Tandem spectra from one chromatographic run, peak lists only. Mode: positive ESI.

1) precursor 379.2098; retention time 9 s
# Product m/z,I(rel)
55.056,2
57.074,2
98.974,4
101.059,3
149.022,16
154.933,3
172.942,12
196.944,6
198.956,3
214.953,100
232.966,23
256.964,24
256.999,14
257.969,3
258.941,11
258.968,17
260.962,2
274.982,7
275.007,12
276.976,3
292.999,2
318.950,2
318.962,3
318.998,5
319.009,3
319.158,7
337.004,13
361.301,3

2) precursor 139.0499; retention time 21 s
# Product m/z,I(rel)
66.032,11
68.047,2
80.944,4
93.040,45
95.055,7
121.033,100

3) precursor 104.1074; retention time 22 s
# Product m/z,I(rel)
58.065,87
59.072,7
60.080,100

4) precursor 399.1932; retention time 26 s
# Product m/z,I(rel)
136.940,60
202.971,3
218.943,38
234.916,12
300.946,45
301.065,1
316.919,26
317.056,1
381.196,3
399.194,100

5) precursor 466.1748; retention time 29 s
# Product m/z,I(rel)
337.024,42
393.086,100
449.147,82
466.176,24

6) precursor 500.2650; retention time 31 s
# Product m/z,I(rel)
59.051,8
105.069,22
115.077,4
117.092,11
119.050,3
121.065,16
129.055,3
147.066,6
175.132,11
233.171,6
267.120,7
281.105,6
291.214,8
369.166,7
387.184,100
425.141,2
426.135,4
440.147,2
483.349,76
500.265,45

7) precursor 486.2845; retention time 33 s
# Product m/z,I(rel)
83.088,4
100.112,23
105.067,6
117.074,1
129.062,2
133.084,3
143.138,2
247.266,2
281.098,2
371.215,6
387.188,6
387.203,2
469.114,3
469.340,5
469.366,2
486.284,100

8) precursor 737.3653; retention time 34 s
# Product m/z,I(rel)
322.201,5
323.202,3
323.234,9
351.207,5
401.212,5
409.159,9
416.215,8
425.136,100
426.151,3
427.135,5
437.190,28
453.165,43
455.163,8
511.139,3

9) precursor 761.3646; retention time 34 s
# Product m/z,I(rel)
135.081,2
347.227,3
375.198,2
375.207,7
409.160,9
409.176,2
415.210,8
416.217,7
425.136,100
433.240,6
437.193,6
453.166,15

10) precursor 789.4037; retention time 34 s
# Product m/z,I(rel)
375.211,3
437.193,13
453.167,100
455.168,2
789.400,16

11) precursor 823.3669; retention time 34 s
# Product m/z,I(rel)
409.163,23
437.193,100
453.166,3
823.362,25

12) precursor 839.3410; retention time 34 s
# Product m/z,I(rel)
425.136,26
453.168,100
839.340,11

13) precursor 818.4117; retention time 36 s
# Product m/z,I(rel)
119.085,11
135.080,3
267.121,2
281.137,6
387.180,25
404.207,15
415.211,100
432.238,49
818.412,21

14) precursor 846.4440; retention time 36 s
# Product m/z,I(rel)
119.085,13
135.080,5
281.138,11
295.117,3
397.200,3
415.210,100
432.237,43
846.442,16

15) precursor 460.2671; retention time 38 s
# Product m/z,I(rel)
107.083,1
119.085,49
129.054,2
135.080,11
147.064,4
281.136,8
397.206,2
415.213,38
415.244,2
425.228,2
443.203,31
460.267,100

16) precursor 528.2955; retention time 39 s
# Product m/z,I(rel)
119.085,44
135.079,11
239.148,3
281.137,8
327.198,5
415.212,100
511.369,5
528.292,22

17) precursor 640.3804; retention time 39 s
# Product m/z,I(rel)
72.045,1
119.086,9
135.078,2
151.114,1
164.140,2
182.153,4
194.152,3
208.168,10
224.163,8
225.167,8
225.195,12
226.154,1
226.180,32
226.220,2
254.199,1
281.137,2
320.200,1
320.234,1
415.209,19
416.211,2
432.238,2
438.180,2
454.167,3
505.177,2
582.322,1
605.436,1
623.276,6
640.385,100

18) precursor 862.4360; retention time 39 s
# Product m/z,I(rel)
119.084,10
133.063,3
135.081,2
279.123,3
281.139,5
297.133,21
413.194,3
415.210,100
431.208,17
432.238,56
448.181,3
448.233,16
448.264,3
453.169,3
862.444,26

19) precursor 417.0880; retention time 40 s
# Product m/z,I(rel)
117.070,3
119.085,100
120.088,69
121.092,20
133.065,3
135.080,9
136.083,5
137.086,2
283.143,2
399.188,3

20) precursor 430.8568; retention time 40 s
# Product m/z,I(rel)
133.064,100
135.076,16
297.134,40
413.201,30
414.196,19
415.224,11

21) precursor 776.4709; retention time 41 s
# Product m/z,I(rel)
119.085,12
135.079,3
281.137,6
415.211,100
432.238,53
776.476,5

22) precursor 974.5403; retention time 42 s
# Product m/z,I(rel)
184.072,3
524.311,4
542.323,83
559.326,2
560.336,100
678.408,2
974.543,20

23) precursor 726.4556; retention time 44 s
# Product m/z,I(rel)
119.085,12
135.080,3
277.214,3
281.138,6
295.225,6
415.212,100
432.238,42
726.460,6

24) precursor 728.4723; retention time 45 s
# Product m/z,I(rel)
119.085,12
135.079,3
281.137,6
415.211,100
416.216,4
417.217,3
432.237,40
728.466,4

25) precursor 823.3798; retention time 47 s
# Product m/z,I(rel)
409.172,16
437.193,100
455.167,2
823.374,42

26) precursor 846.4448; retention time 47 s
# Product m/z,I(rel)
119.085,9
135.080,3
281.138,7
415.211,100
432.237,28
846.442,11

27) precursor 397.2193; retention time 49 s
# Product m/z,I(rel)
91.061,2
107.083,2
119.085,100
133.064,18
135.080,5
143.091,4
149.027,5
171.117,4
195.136,2
199.109,7
207.101,2
217.125,4
247.131,3
263.119,2
263.130,8
277.150,2
319.195,2
337.196,5
380.216,14

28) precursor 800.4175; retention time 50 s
# Product m/z,I(rel)
119.085,10
135.080,3
281.138,6
313.120,12
369.182,62
386.208,35
415.212,100
432.239,28
453.167,3
454.172,2
800.414,22

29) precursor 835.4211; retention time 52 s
# Product m/z,I(rel)
287.148,3
420.219,2
421.220,100
437.195,19
439.230,3
775.410,5
835.425,56

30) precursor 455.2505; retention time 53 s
# Product m/z,I(rel)
59.062,31
119.085,3
133.067,2
195.128,3
196.135,5
317.182,10
335.190,18
341.187,2
353.201,3
359.188,4
453.693,3
455.252,100

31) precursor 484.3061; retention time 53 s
# Product m/z,I(rel)
88.113,36
100.106,1
100.114,2
239.145,2
272.181,3
283.185,2
346.193,5
411.096,1
424.248,3
431.361,2
449.327,1
467.142,1
467.162,2
467.323,2
467.363,7
484.305,100

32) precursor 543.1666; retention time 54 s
# Product m/z,I(rel)
184.071,11
185.074,6
413.054,5
414.054,9
437.186,6
469.122,13
470.121,56
483.165,3
487.107,61
525.187,2
525.310,2
526.187,89
543.169,100

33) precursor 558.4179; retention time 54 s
# Product m/z,I(rel)
89.062,5
102.127,4
104.108,1
133.083,6
144.097,1
171.170,1
177.107,4
177.127,1
184.072,5
215.204,4
221.118,2
221.143,3
230.250,4
259.230,2
265.160,2
411.203,1
415.217,1
415.241,2
415.261,10
475.016,1
498.163,3
498.196,6
523.321,2
540.280,2
540.303,2
541.272,3
541.395,24
558.422,100

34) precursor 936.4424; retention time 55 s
# Product m/z,I(rel)
119.085,7
135.079,2
281.139,6
393.086,8
397.197,2
415.211,100
432.240,27
449.147,58
505.209,7
522.238,25
919.399,4
936.437,36

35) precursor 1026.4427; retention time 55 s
# Product m/z,I(rel)
393.086,12
449.149,100
466.176,3
505.212,16
522.237,36
897.288,31
953.347,6
953.389,2
1009.417,3
1009.446,2
1026.439,53

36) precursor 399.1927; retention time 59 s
# Product m/z,I(rel)
83.051,5
119.085,9
129.068,2
175.017,5
199.071,2
227.047,8
235.149,3
283.112,4
287.068,21
299.162,3
343.129,100
399.192,68

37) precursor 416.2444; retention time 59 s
# Product m/z,I(rel)
83.050,3
119.086,13
120.088,4
175.016,3
227.045,7
283.109,4
287.068,19
343.131,100
399.194,95

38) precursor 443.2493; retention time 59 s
# Product m/z,I(rel)
59.063,27
100.110,5
119.088,13
125.103,1
130.934,4
147.118,12
160.117,3
174.920,1
258.983,3
291.125,2
323.226,6
331.146,3
331.180,1
365.164,4
365.187,28
381.179,1
383.190,25
398.210,7
443.256,100

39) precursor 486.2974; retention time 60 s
# Product m/z,I(rel)
88.113,38
100.115,2
119.085,2
189.115,1
335.187,1
413.172,1
469.257,3
486.298,100

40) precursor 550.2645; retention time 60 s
# Product m/z,I(rel)
67.057,1
149.021,6
184.071,4
205.083,7
230.252,3
238.181,11
260.986,1
265.107,4
313.138,13
337.019,5
377.080,4
392.159,2
393.079,9
393.102,7
433.160,5
449.142,26
465.182,4
468.380,2
477.180,27
477.203,3
490.256,4
490.294,4
494.178,6
494.215,31
518.343,5
532.374,1
533.243,31
550.266,100

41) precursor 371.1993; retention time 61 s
# Product m/z,I(rel)
59.063,41
81.072,3
83.052,3
119.085,3
133.061,3
141.069,3
147.070,2
157.100,8
159.114,2
173.091,2
175.015,27
185.132,11
185.143,2
203.140,5
221.152,8
221.172,2
231.075,7
241.066,4
259.076,11
268.263,35
315.135,71
325.220,2
339.132,2
353.246,19
353.345,3
354.179,6
354.198,4
371.199,100

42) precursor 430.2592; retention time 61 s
# Product m/z,I(rel)
83.048,5
88.078,4
88.114,100
115.079,3
118.082,2
119.086,13
120.091,13
123.098,2
133.065,49
150.091,4
151.095,3
175.022,4
189.166,6
199.113,7
219.116,5
227.104,3
251.129,13
279.124,28
314.122,5
343.162,6
377.269,8
395.179,2
395.196,2
413.187,14
413.205,56
413.269,4
413.297,15
430.253,72

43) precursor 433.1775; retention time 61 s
# Product m/z,I(rel)
107.085,2
119.086,34
120.089,17
133.063,4
135.081,15
136.084,8
281.137,6
282.139,9
392.165,6
397.302,3
416.212,100
433.176,7

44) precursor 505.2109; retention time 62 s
# Product m/z,I(rel)
105.069,9
337.024,53
337.051,3
383.192,6
385.219,12
393.085,100
415.222,12
427.173,12
449.144,69
467.162,19

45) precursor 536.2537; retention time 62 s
# Product m/z,I(rel)
260.989,5
281.051,2
337.024,14
393.086,51
399.174,3
449.146,100
451.141,2
466.169,7
466.183,3
519.210,2
519.234,5
536.253,19

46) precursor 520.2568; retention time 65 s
# Product m/z,I(rel)
184.070,5
184.079,3
217.098,6
353.187,4
447.168,11
502.328,6
503.232,100

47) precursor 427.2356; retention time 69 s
# Product m/z,I(rel)
59.063,22
88.112,5
119.083,2
133.065,7
149.020,3
200.237,2
259.213,3
410.321,4
427.236,100

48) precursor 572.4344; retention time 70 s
# Product m/z,I(rel)
89.063,2
104.106,3
133.087,2
177.113,5
184.074,11
185.076,3
186.078,7
187.081,2
221.141,2
262.050,6
265.160,2
274.272,11
337.025,3
393.089,13
415.253,4
449.146,34
450.171,2
451.150,5
512.332,6
537.285,2
537.352,2
554.332,2
554.352,2
555.186,13
555.300,2
555.333,2
555.406,29
572.435,100

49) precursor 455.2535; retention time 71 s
# Product m/z,I(rel)
59.062,62
104.105,13
119.082,3
124.996,2
184.070,2
195.136,4
317.182,10
455.255,100

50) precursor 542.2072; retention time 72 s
# Product m/z,I(rel)
86.097,2
104.108,3
133.090,3
146.982,12
147.115,2
184.073,8
337.022,9
337.273,19
359.253,5
371.232,4
469.113,3
483.244,62
524.335,3
525.178,100
525.406,4
542.202,17

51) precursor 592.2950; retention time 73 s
# Product m/z,I(rel)
104.108,3
105.107,1
184.072,4
236.978,1
293.181,2
295.214,1
413.195,2
417.167,2
429.165,3
447.176,2
447.192,1
449.161,1
473.195,2
473.228,1
476.250,7
512.430,1
531.246,1
532.260,12
533.253,11
533.291,1
561.305,1
562.301,2
575.250,3
590.362,1
592.299,100

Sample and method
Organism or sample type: Rattus norvegicus
This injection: time: 52 weeks of diet; method: reversed phase LC-QTOF; feeding state: Fast; genotype: low capacity runner; material: plasma; treatment: ad libitum feeding
Title: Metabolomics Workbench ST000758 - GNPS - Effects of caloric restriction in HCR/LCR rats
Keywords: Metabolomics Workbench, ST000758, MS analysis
